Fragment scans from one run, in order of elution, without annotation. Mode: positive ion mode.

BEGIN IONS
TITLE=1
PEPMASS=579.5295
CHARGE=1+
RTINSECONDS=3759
579.5353 100
341.2924 1
339.3383 1
323.3587 1
297.2644 1
267.2010 19
257.2705 1
249.2137 3
239.1845 23
221.1414 2
193.1429 1
179.1503 1
165.1131 2
151.0376 2
139.1466 1
137.0448 4
125.0903 1
123.0535 3
END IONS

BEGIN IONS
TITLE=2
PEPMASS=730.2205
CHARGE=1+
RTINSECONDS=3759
418.9909 3
415.0333 8
411.3386 3
409.3286 3
400.9818 5
367.3183 3
359.0254 21
355.0670 20
344.9735 6
341.0497 17
339.2857 8
299.0589 70
295.1032 3
285.0434 15
285.0073 24
283.0280 39
281.0843 6
281.0485 36
269.0128 3
267.0696 3
267.0325 9
266.9984 3
239.0929 31
227.0201 13
225.0407 86
223.0617 60
221.0823 49
211.0252 9
209.0460 5
209.0091 6
207.0670 6
207.0305 3
184.0716 100
167.0540 10
149.0436 29
146.9808 3
END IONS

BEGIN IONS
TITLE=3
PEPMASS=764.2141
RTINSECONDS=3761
433.0806 5
432.0851 4
427.3193 4
419.0294 10
418.0320 6
417.0307 7
363.0218 8
362.0233 6
361.0243 10
360.0295 4
359.0617 7
358.0668 6
357.0652 8
345.0106 5
343.0145 4
303.0538 10
302.0575 9
301.0572 19
300.0593 8
299.0591 7
285.0432 4
284.0468 6
283.0465 12
282.0493 3
281.0489 5
241.0891 3
227.0369 4
225.0415 4
223.0775 6
222.0832 3
221.0824 4
185.0755 17
184.0718 100
167.0540 5
151.0404 7
149.0436 12
END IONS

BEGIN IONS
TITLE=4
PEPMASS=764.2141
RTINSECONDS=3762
747.2067 6
623.4452 12
509.0877 54
508.1194 51
507.1022 100
506.1426 42
505.1063 29
435.0721 20
434.1463 16
433.0623 46
432.0601 36
431.0998 35
430.0880 9
418.9770 9
418.0525 6
417.0559 6
359.0931 11
358.0389 10
357.0374 13
345.0797 12
343.9392 11
343.0046 14
341.1655 6
329.0579 5
286.0253 11
285.0038 52
284.0012 51
283.0171 97
282.0000 39
280.9867 31
269.0308 6
266.9759 9
223.1473 6
207.0547 6
184.9754 16
184.0121 85
END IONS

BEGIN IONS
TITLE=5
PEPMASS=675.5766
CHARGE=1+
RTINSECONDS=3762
658.7081 3
657.5778 100
605.4750 2
583.6017 2
391.2453 19
390.2892 26
389.3113 12
373.2274 7
372.2335 6
371.3093 2
343.2527 23
342.2891 42
341.2877 21
317.2028 22
316.2350 36
315.2224 23
299.2586 5
298.1765 8
297.2252 5
218.1151 6
217.1108 3
204.1451 4
203.1140 3
END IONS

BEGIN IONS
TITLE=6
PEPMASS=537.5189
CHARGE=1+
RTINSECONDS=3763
520.0277 43
504.1975 6
297.2725 43
282.1338 5
281.2168 100
264.1438 2
257.2908 10
239.1957 19
225.1813 51
221.1682 3
197.2267 2
183.2104 11
179.2023 6
169.1338 26
165.2124 3
155.1367 28
141.0529 25
137.0963 8
127.1295 14
123.0957 8
99.1075 11
END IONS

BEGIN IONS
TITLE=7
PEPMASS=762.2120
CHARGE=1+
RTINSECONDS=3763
419.0285 12
418.0320 10
417.0324 19
416.0338 6
363.0226 9
362.0232 13
361.0239 37
360.0264 14
359.0272 12
358.0671 8
357.0655 14
356.0681 7
355.0656 10
346.9710 11
343.0135 12
341.0157 6
303.0549 7
302.0568 11
301.0566 41
300.0596 21
299.0592 31
283.0460 23
282.0494 15
281.0486 16
241.0894 7
239.0924 11
227.0382 8
225.0409 13
223.0787 11
222.0835 6
221.0826 15
184.0717 100
167.0540 16
151.0404 13
150.0425 7
149.0434 35
END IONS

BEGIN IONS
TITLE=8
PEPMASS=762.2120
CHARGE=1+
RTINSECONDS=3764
745.2744 7
744.5590 5
507.0822 83
506.0553 54
505.1027 88
504.2417 17
503.1678 8
433.0615 39
432.0065 29
431.0538 44
430.0904 17
428.9817 14
419.1111 4
418.1738 4
417.0243 7
359.0539 5
358.0417 5
357.1027 13
356.0721 4
355.1409 7
345.0758 5
343.9593 7
342.9930 18
342.0851 5
341.0343 8
302.1664 5
300.9924 5
299.0146 4
285.0008 22
283.9701 25
282.9968 100
281.9960 51
280.9831 58
223.0388 5
220.9665 7
184.0273 25
END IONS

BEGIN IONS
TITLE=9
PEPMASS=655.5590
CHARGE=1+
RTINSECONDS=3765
639.5089 7
638.5840 100
600.5669 18
582.6047 21
564.5798 20
551.5693 6
469.3880 9
388.2458 24
387.2787 13
386.2411 23
385.2602 18
383.3736 9
382.2727 10
372.2835 57
371.2599 38
357.3623 6
354.2779 8
353.3799 8
342.2901 39
341.2659 43
316.2364 33
315.2164 31
312.1998 53
311.2106 50
298.1933 37
297.2448 40
294.1946 21
293.1930 20
283.2833 6
269.2531 9
267.2947 9
227.0864 9
215.2265 8
213.0907 7
203.1521 7
185.0584 10
END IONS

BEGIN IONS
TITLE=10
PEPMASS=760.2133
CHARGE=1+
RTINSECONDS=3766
431.0848 8
430.0881 6
417.0311 36
416.0308 14
415.0339 20
361.0236 48
360.0258 27
359.0253 49
357.0645 22
356.0670 18
355.0670 27
346.9717 10
345.9710 6
344.9723 14
343.0134 15
342.0147 14
341.0143 24
301.0563 45
300.0599 32
299.0590 100
287.0045 6
285.0080 16
283.0464 23
282.0491 19
281.0486 52
241.0894 6
239.0928 18
225.0408 27
223.0775 7
222.0832 7
221.0822 32
184.0716 45
167.0541 22
151.0409 9
150.0423 8
149.0434 73
END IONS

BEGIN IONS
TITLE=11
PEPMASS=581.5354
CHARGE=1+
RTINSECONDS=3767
563.5387 100
342.3176 5
326.3580 4
325.3452 6
324.2538 4
313.2115 60
297.1833 11
269.2981 33
268.2089 76
267.2675 57
251.2073 8
250.2478 18
249.1624 15
241.1717 41
240.2092 74
239.1847 88
222.2193 11
221.2277 5
166.1546 6
165.2009 8
154.1794 4
152.1536 9
151.1258 12
138.1359 10
137.1341 18
125.1246 9
124.1380 12
123.1287 15
END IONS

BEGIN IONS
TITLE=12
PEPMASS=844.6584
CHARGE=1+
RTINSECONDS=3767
826.7783 7
801.3840 2
785.5637 14
784.6605 3
703.6322 2
661.6595 3
659.6019 70
580.4388 2
579.4407 2
185.9838 9
184.9635 28
183.9868 100
END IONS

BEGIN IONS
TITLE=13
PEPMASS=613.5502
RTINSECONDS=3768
596.4882 11
595.5963 16
578.5878 11
373.2777 28
371.2764 41
368.4055 4
358.1317 14
357.0410 13
356.0890 12
354.9760 6
353.2547 15
345.2916 7
341.2653 5
339.2627 6
331.3014 6
315.3283 23
313.2502 12
299.2871 23
297.2048 100
289.1999 4
281.1368 35
271.2138 4
269.0508 4
265.1687 11
264.2682 19
263.2841 19
241.1347 4
225.1664 18
217.1543 7
215.1044 4
213.1303 5
201.1391 4
183.1997 5
169.1790 6
155.1378 7
145.0687 4
END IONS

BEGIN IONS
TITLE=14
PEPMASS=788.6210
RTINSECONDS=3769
770.6725 10
647.7127 11
185.0022 9
184.0149 100
END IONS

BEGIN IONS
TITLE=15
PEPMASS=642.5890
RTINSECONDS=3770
626.2160 4
625.5634 62
624.6144 100
612.6199 13
607.5296 50
579.6060 2
467.4469 8
453.4587 40
439.3168 10
425.3364 42
411.3104 14
397.2859 17
383.2982 10
369.2966 9
368.3239 8
367.3441 4
343.3458 6
342.2726 11
341.2502 10
340.2994 6
339.2835 4
315.2716 8
314.3432 11
313.3249 7
280.3230 7
264.1809 6
262.1949 49
250.2268 2
END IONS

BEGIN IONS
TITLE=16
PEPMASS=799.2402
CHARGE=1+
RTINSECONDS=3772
781.8477 11
780.7655 6
755.9030 4
739.6031 19
700.2689 4
658.7708 15
630.5776 3
618.7183 24
617.5901 3
616.7230 7
615.6246 4
504.4264 2
499.3331 7
480.4276 3
458.4921 3
265.3340 3
184.0582 100
END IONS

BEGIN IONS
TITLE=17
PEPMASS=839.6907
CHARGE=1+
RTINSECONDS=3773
822.6896 18
781.6587 16
780.4894 4
699.6603 2
657.6622 3
655.5740 29
185.0166 11
184.0474 100
END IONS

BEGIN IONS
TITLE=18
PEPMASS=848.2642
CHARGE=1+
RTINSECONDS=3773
829.2834 6
805.6558 4
789.5649 3
788.6233 6
741.1167 6
707.6003 6
607.2391 3
533.1148 3
519.0083 3
503.0605 4
459.0835 6
445.0920 7
429.0672 8
385.1519 6
371.0355 10
355.0045 11
340.9913 5
311.0554 13
280.9691 5
266.9943 3
237.8841 3
237.0096 100
206.9986 10
184.1121 5
END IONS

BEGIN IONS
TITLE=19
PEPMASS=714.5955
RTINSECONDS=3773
714.6007 18
697.6003 61
696.6106 4
679.4934 9
655.4062 2
626.5890 3
385.3027 9
370.0822 3
369.3229 100
313.2827 2
311.2047 14
293.1796 6
END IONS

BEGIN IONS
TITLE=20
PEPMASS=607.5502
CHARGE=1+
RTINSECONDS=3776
589.2218 8
551.4058 11
533.5746 14
532.5883 8
350.3798 6
343.2913 19
342.3435 39
341.3481 17
323.2011 15
322.2379 26
321.2400 15
295.2245 11
294.2553 21
293.2918 18
269.2122 8
268.2137 33
267.1791 63
266.1850 100
265.1855 91
250.1881 11
249.2002 13
248.1548 24
247.1246 23
240.2443 7
239.1501 9
166.1014 5
165.0558 10
164.1445 5
163.0977 7
152.1327 5
151.0624 9
150.0195 6
149.0479 11
137.0335 12
136.0494 6
135.0915 12
END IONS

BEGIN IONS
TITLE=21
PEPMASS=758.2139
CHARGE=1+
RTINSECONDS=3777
503.1017 3
475.0030 4
429.0847 13
415.0337 48
395.3495 8
367.3185 5
359.0255 76
355.0674 42
344.9738 22
341.0154 35
326.9639 3
299.0593 100
295.1000 2
285.0078 17
281.0491 57
239.0929 24
225.0409 32
223.0608 3
221.0825 37
184.0718 57
167.0542 21
149.0437 61
END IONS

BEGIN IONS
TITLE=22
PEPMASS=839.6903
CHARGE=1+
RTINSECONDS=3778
821.7946 29
780.5414 29
779.6761 4
698.5813 7
656.5784 6
654.5444 4
183.9912 100
END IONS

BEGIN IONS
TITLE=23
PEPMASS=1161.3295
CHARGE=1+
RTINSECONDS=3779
1127.1763 40
1113.9357 3
1113.2295 100
1112.5620 37
1111.1354 5
1097.3103 3
1096.6368 4
579.1304 5
578.1483 4
519.1412 4
505.1601 14
504.1097 11
503.1764 15
446.0588 3
445.0496 6
431.0742 26
430.0292 23
429.0149 52
373.2064 2
372.1788 2
371.0485 6
357.7563 3
357.0989 16
355.9929 22
355.0172 36
343.0363 5
342.0116 9
340.9632 15
326.9436 4
326.0315 2
283.1141 4
282.0133 4
281.0047 13
268.1287 2
266.9703 3
250.9548 3
END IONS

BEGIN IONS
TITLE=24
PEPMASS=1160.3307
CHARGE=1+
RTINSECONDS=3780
1127.0092 4
1126.1880 36
1112.1029 100
1110.2762 7
1096.3276 9
1090.0396 2
890.3314 5
873.3121 5
741.2239 2
725.4022 2
652.2061 5
651.1605 5
519.1851 6
504.1038 16
503.1153 29
446.1629 5
445.3073 18
430.1091 37
429.1214 61
371.1154 6
356.1276 30
355.0787 81
342.0275 14
340.9967 18
325.9857 6
325.1179 3
295.1887 3
282.0339 11
281.1514 18
267.0603 7
266.0481 3
252.0750 4
250.9682 2
END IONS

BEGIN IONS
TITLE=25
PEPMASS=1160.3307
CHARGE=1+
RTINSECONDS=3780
1125.2629 23
1111.7318 4
1111.0288 100
1095.0616 5
651.1880 3
650.2941 3
577.1516 6
519.0787 4
503.1299 22
445.0713 13
429.7984 2
429.0385 61
415.0655 2
371.0498 10
354.9979 51
340.9856 13
327.0392 3
324.9799 3
280.9745 16
266.9649 8
248.9159 2
END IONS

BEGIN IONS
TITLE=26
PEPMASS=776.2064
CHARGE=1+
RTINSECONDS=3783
400.9803 2
359.0257 4
344.9748 4
342.9940 2
341.0185 2
299.0591 9
285.0438 6
285.0075 14
283.0281 16
281.0486 4
270.9920 3
269.0128 8
268.9761 3
267.0325 3
266.9968 3
239.0929 2
227.0203 10
225.0409 17
223.0618 18
221.0826 3
211.0256 6
209.0462 5
209.0093 3
185.0755 10
184.0718 100
167.0541 3
149.0437 10
124.9989 6
END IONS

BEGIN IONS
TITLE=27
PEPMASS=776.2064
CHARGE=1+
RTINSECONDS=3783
758.6635 7
757.7354 5
652.6398 63
635.6041 5
634.6727 4
623.1788 4
563.1201 8
549.0515 12
535.1031 3
489.0970 14
475.0091 27
461.0588 5
429.0881 9
415.0240 48
400.9938 55
392.2625 11
387.0947 7
355.0324 23
340.9921 76
326.9774 56
312.9597 10
282.9684 4
280.9803 46
268.9554 4
266.9858 100
265.0494 3
252.9706 55
250.9377 3
222.9798 3
221.0446 13
208.9829 4
206.9882 54
192.9375 20
190.9821 5
184.9950 9
183.9925 85
END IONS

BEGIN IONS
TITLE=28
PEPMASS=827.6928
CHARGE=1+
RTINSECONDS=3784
809.7034 28
686.6084 83
685.6539 6
665.7350 6
184.0157 100
END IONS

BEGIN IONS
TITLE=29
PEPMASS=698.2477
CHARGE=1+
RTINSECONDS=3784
369.1198 16
359.0255 3
355.0673 10
313.1114 8
312.2958 13
311.2922 12
299.0594 53
295.1010 38
281.0490 29
239.0931 64
227.0209 5
225.0411 90
221.0826 100
209.0096 4
207.0297 3
167.0542 22
149.0437 58
END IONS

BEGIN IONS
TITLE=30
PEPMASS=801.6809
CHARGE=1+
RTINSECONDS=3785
784.7373 17
783.9071 2
661.6880 3
184.9912 14
184.0328 100
END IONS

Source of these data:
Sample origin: Mus musculus
Preparation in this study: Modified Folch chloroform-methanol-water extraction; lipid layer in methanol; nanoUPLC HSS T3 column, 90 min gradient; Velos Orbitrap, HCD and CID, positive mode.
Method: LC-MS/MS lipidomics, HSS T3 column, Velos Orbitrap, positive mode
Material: lung
Strain: C57BL/6J
Project: Lipidomics reveals dramatic lipid compositional changes in the maturing postnatal lung
Accession: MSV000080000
